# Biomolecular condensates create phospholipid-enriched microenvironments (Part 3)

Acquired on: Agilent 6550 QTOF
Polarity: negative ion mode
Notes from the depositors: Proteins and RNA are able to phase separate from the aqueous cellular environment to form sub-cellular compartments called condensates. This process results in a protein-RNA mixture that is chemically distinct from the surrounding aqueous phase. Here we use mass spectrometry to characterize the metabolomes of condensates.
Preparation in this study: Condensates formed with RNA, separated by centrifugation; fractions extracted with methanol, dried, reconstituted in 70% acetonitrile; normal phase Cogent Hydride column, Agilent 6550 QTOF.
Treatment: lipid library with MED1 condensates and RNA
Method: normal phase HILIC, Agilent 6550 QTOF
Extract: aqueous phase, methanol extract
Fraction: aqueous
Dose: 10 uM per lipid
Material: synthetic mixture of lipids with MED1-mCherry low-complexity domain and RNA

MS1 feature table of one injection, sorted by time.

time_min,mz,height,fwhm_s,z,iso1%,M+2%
0.19,1038.925,3.0e3,10,-,-,-
0.34,823.993,3.7e3,10,-,-,-
0.44,824.981,3.4e3,10,-,-,-
0.61,325.040,4.7e4,11,-,-,-
0.61,356.007,4.7e4,7,-,-,-
0.61,329.035,4.7e4,15,-,-,-
0.61,173.996,4.3e4,4,-,-,-
0.61,284.000,4.3e4,7,-,-,-
0.61,389.072,4.2e4,6,-,-,-
0.61,405.023,4.0e4,10,-,-,-
0.61,372.033,3.9e4,4,-,-,-
0.61,100.934,3.6e4,10,-,-,-
0.61,170.992,3.3e4,14,-,-,-
0.61,331.025,3.1e4,4,-,-,-
0.61,99.009,3.1e4,8,-,-,-
0.61,447.040,2.9e4,8,-,-,-
0.62,431.086,4.4e4,10,-,-,-
0.62,220.988,3.4e4,15,-,-,-
0.62,277.001,3.2e4,7,-,-,-
0.62,950.157,3.0e4,4,-,-,-
0.69,130.993,4.6e4,15,-,-,-
0.69,448.031,4.1e4,14,-,-,-
0.69,157.123,4.0e4,15,-,-,-
0.69,352.217,3.9e4,14,-,-,-
0.69,226.994,3.3e4,14,-,-,-
0.72,352.051,3.7e4,11,-,-,-
0.72,100.004,3.6e4,14,-,-,-
0.72,143.108,3.5e4,15,-,-,-
0.72,192.991,3.2e4,15,-,-,-
0.72,154.947,3.1e4,13,-,-,-
0.72,307.078,3.0e4,9,-,-,-
0.74,373.016,3.9e4,10,-,-,-
0.74,199.170,3.6e4,15,-,-,-
0.74,171.139,3.4e4,15,-,-,-
0.74,195.906,3.2e4,13,-,-,-
0.74,276.998,3.1e4,6,-,-,-
0.74,171.068,3.1e4,14,-,-,-
0.74,319.114,2.7e4,9,-,-,-
0.76,168.987,4.3e4,7,-,-,-
0.76,621.130,3.4e4,11,-,-,-
0.77,215.067,4.2e4,15,-,-,-
0.77,277.180,3.6e4,14,-,-,-
0.77,272.064,3.4e4,10,-,-,-
0.79,143.082,4.4e4,13,-,-,-
0.79,223.134,4.1e4,15,-,-,-
0.79,244.989,3.2e4,15,-,-,-
0.79,326.992,3.1e4,11,-,-,-
0.79,39.004,2.9e4,13,-,-,-
0.91,342.944,3.9e4,7,-,-,-
0.92,393.036,3.3e4,5,-,-,-
0.92,656.946,2.9e4,4,-,-,-
0.94,735.907,3.1e4,4,-,-,-
0.99,559.333,4.4e4,12,-,-,-
0.99,368.977,3.8e4,10,-,-,-
1.00,418.974,3.8e4,15,-,-,-
1.00,318.981,3.7e4,13,-,-,-
1.04,381.232,4.5e4,21,-,-,-
1.04,57.975,4.4e4,17,-,-,-
1.04,591.338,4.1e4,13,-,-,-
1.04,605.354,3.8e4,15,-,-,-
1.04,689.316,3.4e4,19,-,-,-
1.04,577.323,3.2e4,11,-,-,-
1.04,213.965,3.1e4,14,-,-,-
1.04,616.283,3.0e4,11,-,-,-
1.05,417.210,3.4e4,14,-,-,-
1.05,462.963,3.3e4,14,-,-,-
1.05,425.257,3.2e4,13,-,-,-
1.05,411.242,3.1e4,14,-,-,-
1.05,633.293,2.8e4,13,-,-,-
1.07,441.252,4.4e4,15,-,-,-
1.07,651.374,4.2e4,15,-,-,-
1.07,629.375,3.1e4,11,-,-,-
1.10,623.343,3.9e4,13,-,-,-
1.12,633.351,3.7e4,13,-,-,-
1.12,647.365,3.0e4,11,-,-,-
1.14,619.336,3.6e4,13,-,-,-
1.14,234.989,3.0e4,11,-,-,-
1.14,146.987,2.3e4,4,-,-,-
1.15,216.967,3.3e4,10,-,-,-
1.17,279.129,3.2e4,13,-,-,-
1.17,152.987,2.9e4,9,-,-,-
1.19,1035.995,2.3e4,20,-,-,-
1.19,209.011,1.8e4,11,-,-,-
1.20,282.041,3.8e4,12,-,-,-
1.20,298.035,3.5e4,8,-,-,-
1.20,340.045,2.3e4,7,-,-,-
1.22,245.986,2.8e4,16,-,-,-
1.22,424.177,1.6e4,4,-,-,-
1.24,396.146,3.5e4,10,-,-,-
1.24,391.008,3.4e4,19,-,-,-
1.24,376.059,3.2e4,8,-,-,-
1.24,410.161,2.8e4,8,-,-,-
1.24,197.049,2.7e4,11,-,-,-
1.24,235.953,2.2e4,7,-,-,-
1.24,211.027,2.0e4,10,-,-,-
1.24,605.155,1.9e4,5,-,-,-
1.24,639.257,1.9e4,4,-,-,-
1.24,382.130,1.7e4,4,-,-,-
1.25,180.842,4.4e4,6,-,-,-
1.25,162.914,3.8e4,7,-,-,-
